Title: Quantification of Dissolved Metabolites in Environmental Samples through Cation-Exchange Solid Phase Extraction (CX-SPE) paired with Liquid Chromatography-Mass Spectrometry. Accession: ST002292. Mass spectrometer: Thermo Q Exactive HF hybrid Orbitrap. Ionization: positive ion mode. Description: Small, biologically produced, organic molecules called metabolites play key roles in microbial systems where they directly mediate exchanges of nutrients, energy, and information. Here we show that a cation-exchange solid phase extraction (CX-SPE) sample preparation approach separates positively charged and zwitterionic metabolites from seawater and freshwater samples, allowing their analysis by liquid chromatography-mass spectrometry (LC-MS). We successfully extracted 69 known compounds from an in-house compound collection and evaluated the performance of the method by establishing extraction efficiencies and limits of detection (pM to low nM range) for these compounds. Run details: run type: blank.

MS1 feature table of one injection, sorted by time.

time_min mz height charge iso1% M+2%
8.42 117.102 1.5e4 - - -
8.43 131.162 2.3e4 - - -
8.43 397.398 2.1e4 - - -
8.43 126.086 2.0e4 - - -
8.43 285.181 2.0e4 - - -
8.43 227.175 1.8e4 - - -
8.43 166.086 1.8e4 - - -
8.43 89.060 1.7e4 - - -
8.43 536.165 1.4e4 - - -
8.43 105.034 1.4e4 - - -
8.43 234.185 1.4e4 - - -
8.45 438.179 2.4e4 - - -
8.45 227.441 2.2e4 - - -
8.45 154.086 1.7e4 - - -
8.45 155.081 1.6e4 - - -
8.46 136.021 5.3e4 - - -
8.46 216.095 3.2e4 - - -
8.46 403.233 1.5e4 - - -
8.48 244.118 1.6e4 - - -
8.50 172.097 1.6e4 - - -
8.50 399.347 1.5e4 - - -
8.50 563.079 1.3e4 - - -
8.51 138.969 2.3e4 - - -
8.53 198.185 2.0e4 - - -
8.53 164.107 1.6e4 - - -
8.54 319.054 1.8e4 - - -
8.54 167.154 1.5e4 - - -
8.56 136.971 3.1e4 - - -
8.56 351.991 2.6e4 - - -
8.56 261.121 2.3e4 - - -
8.56 316.188 2.1e4 - - -
8.56 140.071 1.5e4 - - -
8.57 445.666 5.8e4 - - -
8.57 475.143 3.8e4 - - -
8.57 211.297 3.4e4 - - -
8.57 212.897 3.4e4 - - -
8.57 237.076 2.5e4 - - -
8.57 104.107 1.7e4 - - -
8.59 222.113 5.3e4 - - -
8.59 229.199 2.4e4 - - -
8.59 68.050 2.1e4 - - -
8.59 98.097 1.9e4 - - -
8.59 219.047 1.9e4 - - -
8.59 152.070 1.9e4 - - -
8.59 194.128 1.7e4 - - -
8.59 86.097 1.7e4 - - -
8.59 141.102 1.7e4 - - -
8.61 136.021 4.8e4 - - -
8.61 126.077 2.8e4 - - -
8.61 313.143 2.0e4 - - -
8.61 176.092 2.0e4 - - -
8.61 285.181 1.8e4 - - -
8.61 113.046 1.6e4 - - -
8.61 137.082 1.6e4 - - -
8.61 88.022 1.6e4 - - -
8.61 525.105 1.5e4 - - -
8.61 73.085 1.5e4 - - -
8.61 289.176 1.4e4 - - -
8.62 474.645 3.3e4 - - -
8.62 149.060 2.1e4 - - -
8.62 680.994 1.6e4 - - -
8.62 229.072 1.5e4 - - -
8.62 308.009 1.4e4 - - -
8.64 105.045 9.8e4 - - -
8.64 181.097 2.0e4 - - -
8.64 76.076 2.0e4 - - -
8.64 67.030 1.9e4 - - -
8.64 113.060 1.9e4 - - -
8.64 111.081 1.5e4 - - -
8.64 421.173 1.4e4 - - -
8.64 164.093 1.3e4 - - -
8.65 397.579 1.9e4 - - -
8.65 94.053 1.8e4 - - -
8.65 217.107 1.6e4 - - -
8.65 153.066 1.6e4 - - -
8.67 155.081 1.4e4 - - -
8.67 77.039 1.4e4 - - -
8.68 579.687 2.9e4 - - -
8.68 198.149 2.3e4 - - -
8.68 193.002 2.2e4 - - -
8.68 180.044 1.9e4 - - -
8.68 318.300 1.8e4 - - -
8.68 475.704 1.7e4 - - -
8.70 227.436 2.2e4 - - -
8.70 226.108 1.9e4 - - -
8.70 82.053 1.6e4 - - -
8.70 434.039 1.5e4 - - -
8.70 168.946 1.4e4 - - -
8.70 394.189 1.3e4 - - -
8.71 160.108 2.1e4 - - -
8.73 136.021 4.9e4 - - -
8.73 219.047 1.6e4 - - -
8.73 396.168 1.6e4 - - -
8.73 250.178 1.3e4 - - -
8.75 85.040 1.8e4 - - -
8.75 136.076 1.5e4 - - -
8.75 202.180 1.4e4 - - -
8.76 126.077 3.0e4 - - -
8.76 236.149 2.8e4 - - -
8.76 152.057 2.1e4 - - -
